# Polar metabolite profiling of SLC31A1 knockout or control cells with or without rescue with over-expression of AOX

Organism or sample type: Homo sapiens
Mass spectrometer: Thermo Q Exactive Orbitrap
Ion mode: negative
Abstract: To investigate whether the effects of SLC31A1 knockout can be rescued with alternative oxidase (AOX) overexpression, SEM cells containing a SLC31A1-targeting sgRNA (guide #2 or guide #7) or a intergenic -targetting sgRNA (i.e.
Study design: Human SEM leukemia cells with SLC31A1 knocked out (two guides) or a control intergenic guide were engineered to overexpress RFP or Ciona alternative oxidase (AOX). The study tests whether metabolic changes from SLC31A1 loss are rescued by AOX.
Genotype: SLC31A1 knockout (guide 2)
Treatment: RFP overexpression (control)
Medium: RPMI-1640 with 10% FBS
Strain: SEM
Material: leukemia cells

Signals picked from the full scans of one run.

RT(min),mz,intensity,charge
7.29,394.965,2.5e8,1
7.29,257.981,1.5e8,1
7.29,306.985,4.8e7,1
7.29,138.986,2.1e7,-
7.29,229.987,1.7e7,-
7.29,152.989,1.3e7,1
7.29,169.992,9.7e6,1
7.29,350.976,8.1e6,-
7.29,128.035,4.0e6,-
7.29,122.991,3.7e6,-
7.29,276.988,2.9e6,-
7.29,273.976,2.9e6,-
7.29,138.002,2.8e6,1
7.29,275.979,2.6e6,-
7.29,303.975,2.3e6,-
7.29,275.013,2.2e6,-
7.29,260.992,2.1e6,-
7.29,228.013,1.9e6,-
7.29,362.993,1.8e6,-
7.29,110.991,1.8e6,-
7.34,147.030,2.3e6,-
7.42,365.993,1.8e6,1
7.46,323.063,2.6e6,-
7.57,103.004,6.2e6,-
7.57,94.981,4.1e6,-
7.59,131.035,2.0e6,-
7.64,130.015,6.5e6,1
7.67,103.004,1.4e7,-
7.67,131.035,2.8e6,1
7.67,277.038,1.9e6,1
7.67,363.038,1.7e6,1
7.74,173.009,6.9e6,1
7.77,335.043,4.9e7,1
7.77,334.047,1.2e7,-
7.77,367.070,3.1e6,1
7.77,226.997,2.7e6,-
7.77,355.052,2.0e6,1
7.82,327.058,8.5e6,1
7.82,369.014,1.7e6,-
7.82,104.007,1.7e6,-
7.84,195.051,1.1e7,1
7.84,136.033,4.1e6,-
7.87,163.025,2.3e8,1
7.87,307.048,3.9e7,1
7.87,337.059,1.1e7,1
7.87,306.052,9.4e6,-
7.87,339.075,3.2e6,1
7.87,336.062,3.1e6,-
7.87,117.019,1.7e6,-
7.87,341.019,1.6e6,1
7.89,165.041,8.5e7,1
7.89,394.966,5.0e7,1
7.89,257.981,9.3e6,1
7.89,152.989,2.1e6,-
7.91,309.064,9.7e6,1
7.91,308.067,2.4e6,-
7.91,299.062,1.8e6,-
7.94,135.030,5.7e8,1
7.94,279.053,4.3e7,1
7.94,75.009,5.4e6,-
7.94,146.018,3.8e6,-
7.94,271.067,2.1e6,-
7.94,177.041,1.6e6,-
7.96,394.966,8.5e7,1
7.96,278.057,1.2e7,-
7.96,306.986,9.9e6,1
7.96,257.982,6.1e6,-
7.96,245.043,3.8e6,1
7.96,71.014,2.3e6,-
7.96,320.998,1.9e6,1
7.99,309.047,1.0e7,1
7.99,281.052,9.3e6,1
7.99,208.986,1.7e6,-
8.01,144.967,1.8e6,-
8.01,249.025,1.6e6,-
8.04,142.999,4.6e6,-
8.04,182.988,2.2e6,-
8.06,145.014,8.8e8,1
8.06,191.020,2.5e7,1
8.06,115.004,2.1e7,1
8.06,129.019,1.7e7,1
8.06,291.036,1.2e7,1
8.06,337.042,8.4e6,1
8.06,180.991,7.9e6,-
8.06,87.009,7.1e6,1
8.06,363.038,3.9e6,1
8.06,144.007,2.0e6,-
8.06,391.033,2.0e6,1
8.06,383.047,2.0e6,1
8.06,365.054,1.7e6,1
8.09,96.970,5.6e6,-
8.09,289.038,2.5e6,1
8.09,179.056,1.8e6,-
8.11,190.036,2.4e7,1
8.11,88.040,3.3e6,-
8.11,98.967,2.5e6,-
8.11,160.025,1.8e6,-
8.14,88.004,3.4e6,-
8.16,174.041,4.1e6,1
8.16,75.009,2.2e6,-
8.19,103.004,8.5e6,-
8.19,161.009,1.8e6,-
8.24,139.985,1.8e6,-
8.28,231.051,3.4e6,1
8.29,89.024,3.4e6,-
8.29,169.014,1.6e6,1
8.39,96.970,3.5e6,-
8.41,391.089,2.1e6,-
8.41,309.064,1.2e7,1
8.41,337.059,4.4e6,1
8.41,308.068,2.8e6,-
8.41,75.009,1.8e6,-
8.46,311.062,3.2e6,1
8.46,335.063,3.0e6,-
8.49,165.041,1.7e8,1
8.49,129.019,6.1e6,-
8.51,339.075,1.9e7,1
8.51,338.078,4.6e6,-
8.54,130.051,1.8e6,-
8.54,75.009,1.6e6,-
8.56,265.057,2.7e6,-
8.58,365.054,1.8e6,1
8.64,245.031,2.9e6,-
8.64,124.007,2.6e6,-
8.64,96.970,2.0e6,-
8.69,349.059,3.8e6,1
8.69,435.079,2.1e6,-
8.70,339.058,3.4e6,-
8.71,87.009,9.3e6,-
8.71,341.073,2.4e6,1
8.73,175.016,1.0e7,-
8.73,71.014,2.1e6,-
8.76,124.007,1.7e7,1
8.76,300.040,5.0e6,1
8.76,175.003,1.7e6,-
8.78,174.962,6.5e6,-
8.78,358.047,3.6e6,-
8.81,87.009,1.7e7,-
8.81,175.017,1.4e7,-
8.81,175.086,8.1e6,-
8.81,71.014,3.2e6,-
8.83,359.043,1.4e7,-
8.83,113.024,4.3e6,-
8.83,86.001,1.6e6,-
8.86,175.025,2.5e9,1
8.86,115.004,5.7e7,1
8.86,112.988,2.7e6,-
8.88,351.058,6.6e7,1
8.88,346.057,7.7e6,1
8.88,522.088,7.0e6,1
8.88,174.017,4.5e6,-
8.88,360.047,2.5e6,1
8.88,85.029,2.0e6,-
8.93,175.018,1.7e7,1
8.93,175.089,6.4e6,-
8.96,127.004,8.7e6,-
8.96,373.040,3.6e6,-
8.98,175.038,3.3e6,-
8.98,145.062,2.5e6,-
9.03,175.033,1.0e7,-
9.03,175.035,5.0e6,-
9.05,175.031,9.2e6,-
9.08,112.988,2.1e6,-
9.08,195.051,1.8e6,-
9.10,406.009,2.4e6,1
9.10,111.009,3.9e6,-
9.10,331.072,3.9e6,-
9.10,174.964,3.0e6,-
9.10,391.089,2.1e6,1
9.13,247.046,2.0e6,-
9.22,367.053,7.2e6,1
9.22,323.063,2.5e6,1
9.23,277.944,4.2e6,-
9.23,385.063,2.8e6,1
9.23,321.047,2.0e6,-
9.25,94.981,5.1e6,-
9.25,175.087,1.9e6,-
9.25,128.035,1.8e6,-
9.28,305.052,2.6e6,-
9.30,409.099,4.1e6,-
9.33,145.014,5.5e6,-
9.33,147.049,1.7e6,-
9.35,138.020,3.8e6,-
9.35,175.018,2.2e6,-
9.38,335.063,2.4e6,1
9.40,146.046,4.8e7,1
9.40,277.057,8.9e6,1
9.40,128.035,7.4e6,1
9.45,174.041,3.3e6,-
9.47,435.079,9.6e6,1
9.50,75.009,5.4e6,-
9.50,94.981,5.1e6,-
9.50,138.020,3.5e6,-
9.55,96.970,5.2e6,-
9.55,182.059,4.3e6,1
9.55,244.059,2.6e6,1
9.57,75.009,1.3e7,1
9.60,304.061,8.6e6,1
9.62,506.059,1.7e6,1
9.64,503.055,1.6e7,1
